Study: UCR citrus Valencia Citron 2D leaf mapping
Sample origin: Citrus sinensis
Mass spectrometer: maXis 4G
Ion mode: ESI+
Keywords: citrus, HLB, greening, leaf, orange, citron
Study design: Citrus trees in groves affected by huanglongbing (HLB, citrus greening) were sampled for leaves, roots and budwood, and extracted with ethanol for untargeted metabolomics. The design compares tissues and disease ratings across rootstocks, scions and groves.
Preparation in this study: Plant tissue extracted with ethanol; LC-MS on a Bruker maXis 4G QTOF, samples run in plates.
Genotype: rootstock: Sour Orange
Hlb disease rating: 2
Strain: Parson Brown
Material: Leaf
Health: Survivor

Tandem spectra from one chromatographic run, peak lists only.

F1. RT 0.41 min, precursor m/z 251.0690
85.030:28 127.036:18 159.008:17 166.969:23 170.983:14 181.989:14 186.023:18 190.054:13 229.024:17 251.067:100

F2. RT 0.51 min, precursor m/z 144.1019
84.959:19 113.958:6 120.981:5 122.021:6 125.982:10 144.104:100

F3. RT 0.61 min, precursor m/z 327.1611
185.059:13 211.077:22 217.052:20 221.019:11 241.095:14 258.048:11 267.102:21 271.098:43 297.114:16 327.163:100

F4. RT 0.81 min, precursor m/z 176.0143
126.998:37 133.980:52 138.967:33 141.947:33 149.052:37 150.062:50 152.016:53 154.997:33 158.005:100 168.061:35

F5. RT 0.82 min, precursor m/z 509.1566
177.055:11 210.984:10 251.067:43 267.099:13 281.079:100 282.078:13 299.090:40 316.296:11 364.831:10 369.772:11

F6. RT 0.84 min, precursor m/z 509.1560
177.065:10 231.059:10 251.071:40 266.082:15 281.078:100 282.068:11 297.912:20 299.088:45 373.233:11 395.013:11

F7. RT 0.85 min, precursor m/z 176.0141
116.963:71 119.048:63 125.011:56 145.029:66 152.994:68 156.859:100 158.004:98 170.036:76 173.982:76 176.016:73

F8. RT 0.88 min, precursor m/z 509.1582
137.060:7 177.046:8 251.067:32 265.070:9 269.084:10 281.080:100 282.075:17 299.089:10 300.085:8 459.997:6

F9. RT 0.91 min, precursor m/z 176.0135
106.991:26 138.941:64 140.961:30 150.013:57 152.950:53 158.088:51 158.974:57 160.031:55 170.961:36 176.013:100

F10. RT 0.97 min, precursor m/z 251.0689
143.006:6 157.057:8 176.011:6 195.075:12 203.070:6 205.032:9 213.053:8 234.948:15 238.921:10 251.070:100

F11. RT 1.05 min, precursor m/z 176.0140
125.004:29 126.006:25 140.958:40 148.016:36 156.948:39 156.964:71 157.965:28 158.001:28 176.015:100

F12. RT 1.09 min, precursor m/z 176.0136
106.989:46 122.020:82 147.050:67 151.981:54 156.968:87 157.998:56 158.087:54 158.976:100 176.012:44

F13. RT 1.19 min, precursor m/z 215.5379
95.050:15 98.976:17 105.033:32 118.977:18 123.044:15 174.975:19 193.058:100 197.043:16 202.051:24 207.028:24

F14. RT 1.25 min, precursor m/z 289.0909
131.046:8 140.027:10 229.085:11 239.027:11 243.051:14 251.057:10 266.070:8 275.086:14 285.023:10 289.089:100

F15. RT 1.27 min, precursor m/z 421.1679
97.064:6 130.049:5 162.020:3 163.020:4 166.086:4 308.086:12 348.096:4 393.970:4 419.147:7 421.171:100

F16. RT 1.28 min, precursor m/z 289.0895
150.996:15 163.104:9 175.040:18 229.080:17 243.110:10 245.112:9 251.070:16 265.056:9 276.079:15 289.093:100

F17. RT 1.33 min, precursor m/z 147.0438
91.053:6 112.027:9 119.014:13 119.050:38 130.007:13 144.026:16 147.046:100

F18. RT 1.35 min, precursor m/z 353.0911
85.028:30 105.018:56 105.033:29 127.040:36 145.048:56 177.056:38 217.051:100 249.060:40 293.066:37 353.095:31

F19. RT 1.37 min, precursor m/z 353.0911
85.028:40 105.019:100 127.039:56 145.051:67 147.031:16 159.029:31 189.044:16 217.049:59 249.064:67 295.057:16

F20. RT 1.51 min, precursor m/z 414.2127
121.066:20 127.039:24 130.088:23 136.061:28 140.070:21 174.076:86 177.055:51 412.105:18 412.151:22 414.211:100

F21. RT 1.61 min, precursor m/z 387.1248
117.032:3 127.039:3 145.030:20 156.071:3 177.054:100 178.057:12 245.102:3 343.134:10 385.148:4 387.127:60

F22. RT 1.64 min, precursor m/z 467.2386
160.069:15 163.037:20 166.086:28 170.082:14 177.053:22 259.138:14 287.042:18 465.121:17 465.188:14 467.238:100

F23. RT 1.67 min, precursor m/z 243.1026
129.067:12 131.049:15 147.047:11 175.043:15 189.054:45 190.059:13 201.057:15 221.025:22 224.087:10 243.105:100

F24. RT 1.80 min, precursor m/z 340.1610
105.016:19 127.040:15 134.062:9 145.050:15 176.071:100 177.058:11 189.040:7 231.050:14 249.060:16 323.070:6

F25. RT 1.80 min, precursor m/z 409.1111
133.101:30 164.074:30 174.051:52 211.136:26 228.101:92 229.107:40 246.111:100 323.099:49 365.117:51 379.098:37

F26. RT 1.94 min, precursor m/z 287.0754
123.085:10 163.021:9 163.045:10 166.030:11 172.043:11 213.009:10 229.086:11 244.934:11 252.130:11 287.073:100

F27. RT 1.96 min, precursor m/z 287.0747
105.069:10 135.060:10 171.028:11 207.066:44 231.071:11 243.102:15 244.944:11 246.076:14 285.138:11 287.074:100

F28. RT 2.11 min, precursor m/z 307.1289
105.033:7 149.066:6 178.091:12 185.848:10 256.129:9 260.095:13 265.118:14 289.117:8 296.811:8 307.130:100

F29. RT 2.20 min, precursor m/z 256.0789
98.974:45 147.116:85 173.012:43 177.007:43 189.128:79 191.023:46 205.050:43 207.137:100 217.050:42 256.080:45

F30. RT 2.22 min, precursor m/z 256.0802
98.973:29 147.122:29 177.008:42 187.037:33 189.058:32 205.051:100 207.137:70 217.049:59 229.055:48 231.074:33

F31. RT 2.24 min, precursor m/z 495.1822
127.039:23 229.119:17 249.149:25 251.068:26 265.084:44 267.100:34 288.137:19 289.049:55 451.196:22 495.189:100

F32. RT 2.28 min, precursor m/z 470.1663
119.091:33 123.084:53 127.042:37 207.140:100 208.097:22 222.114:51 385.149:46 467.142:23 468.156:46 470.166:42

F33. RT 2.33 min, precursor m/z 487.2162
177.058:10 201.096:7 229.093:10 237.115:6 237.169:6 239.131:13 259.097:23 359.099:10 485.216:7 487.219:100

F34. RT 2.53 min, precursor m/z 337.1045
81.070:9 112.991:9 137.135:9 140.998:8 259.031:8 279.036:8 294.905:9 312.908:11 335.081:9 337.107:100

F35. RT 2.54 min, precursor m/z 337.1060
163.146:7 177.044:10 206.976:8 213.169:9 219.022:8 220.995:8 255.172:9 294.918:8 323.033:7 337.107:100

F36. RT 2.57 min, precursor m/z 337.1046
109.068:7 145.082:10 163.030:8 229.085:8 295.028:7 306.044:9 308.916:8 312.929:7 334.119:8 337.104:100

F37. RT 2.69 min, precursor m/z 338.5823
103.039:11 135.105:12 177.058:12 242.038:12 246.993:13 271.062:100 272.057:11 306.105:11 317.092:11 318.070:44

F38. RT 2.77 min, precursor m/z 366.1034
153.019:29 177.055:19 201.008:8 237.029:12 301.075:13 303.088:39 304.092:11 325.078:47 334.083:79 343.087:100

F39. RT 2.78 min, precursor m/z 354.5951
137.066:15 153.018:32 177.054:45 203.023:23 208.074:14 237.031:18 303.087:83 325.079:65 334.083:71 343.086:100

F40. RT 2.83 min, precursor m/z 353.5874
85.028:13 258.048:21 286.048:37 301.071:100 302.077:22 303.084:26 324.753:13 325.076:16 333.074:29 340.047:12

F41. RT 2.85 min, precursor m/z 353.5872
101.063:18 164.047:18 207.065:22 245.066:27 259.055:25 286.042:26 287.046:23 301.073:100 302.058:18 303.086:28

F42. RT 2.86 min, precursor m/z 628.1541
301.073:100 302.080:14 303.086:19 305.247:23 306.253:18 341.268:24 393.052:20 463.121:14 609.185:21 628.155:32

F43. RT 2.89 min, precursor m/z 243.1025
131.049:37 150.071:14 173.061:12 177.057:15 189.054:31 190.060:22 201.058:39 203.070:15 219.274:12 243.106:100

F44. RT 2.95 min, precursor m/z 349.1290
123.120:8 127.001:16 153.016:7 182.089:14 200.070:7 245.117:47 247.815:8 309.154:9 319.070:8 349.125:100

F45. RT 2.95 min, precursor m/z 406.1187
214.057:6 235.099:9 264.076:8 269.108:13 279.088:23 297.101:100 298.108:10 299.088:6 315.111:16 383.104:38

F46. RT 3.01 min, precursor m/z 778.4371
128.067:2 207.064:3 237.135:2 306.196:2 309.196:2 383.180:2 438.051:2 595.238:2 751.435:2 778.434:100

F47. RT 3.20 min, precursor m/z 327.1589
132.021:12 177.044:13 243.102:14 252.915:13 271.092:30 285.102:18 297.113:43 306.111:13 311.152:13 327.154:100

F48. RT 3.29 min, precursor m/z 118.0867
113.961:10 118.086:100

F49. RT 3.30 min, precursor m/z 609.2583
147.047:4 175.040:16 177.056:4 207.066:100 208.069:10 301.073:4 303.090:4 349.141:6 351.107:5 369.118:16

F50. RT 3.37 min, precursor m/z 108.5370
87.503:6 96.008:31 98.330:11 98.512:100 98.683:10 99.950:7

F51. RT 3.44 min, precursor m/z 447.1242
83.050:23 243.056:10 315.150:10 342.011:9 374.113:9 377.063:27 395.066:19 395.104:9 419.060:9 447.122:100

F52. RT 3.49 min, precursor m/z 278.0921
133.064:28 213.082:25 217.062:27 226.072:33 235.073:100 248.092:26 256.100:27 259.102:28 266.074:32 269.085:52

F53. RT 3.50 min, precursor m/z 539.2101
191.182:8 282.082:14 435.175:9 451.500:10 453.173:79 454.177:23 498.493:9 536.197:10 537.286:8 539.213:100

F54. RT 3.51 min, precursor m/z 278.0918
133.065:21 158.996:37 161.131:34 175.061:24 179.027:30 216.969:40 219.024:23 221.033:35 226.074:42 235.073:100

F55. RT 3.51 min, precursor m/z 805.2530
150.067:18 153.019:42 153.060:18 179.034:38 195.064:54 207.067:27 495.125:28 497.144:100 498.146:21 657.187:24

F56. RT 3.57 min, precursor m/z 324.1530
191.122:37 245.007:35 254.139:34 263.008:39 281.070:46 300.142:31 306.140:50 314.141:83 315.145:100 324.149:31

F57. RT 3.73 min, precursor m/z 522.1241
213.082:6 231.058:11 259.055:6 265.081:21 274.071:100 275.076:24 396.172:7 498.501:18 507.499:10 522.124:56

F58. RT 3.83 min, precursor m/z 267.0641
191.024:6 198.029:8 207.144:9 215.026:11 220.017:7 246.087:8 263.083:8 265.090:7 265.162:11 267.066:100

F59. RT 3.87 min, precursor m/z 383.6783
136.077:2 313.139:2 360.675:2 368.673:4 369.176:4 369.674:2 374.672:10 375.182:4 375.673:2 383.679:100

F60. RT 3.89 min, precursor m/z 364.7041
86.096:100 87.087:10 167.081:19 185.094:15 207.143:18 242.116:11 254.920:11 316.687:12 346.944:15 363.173:22
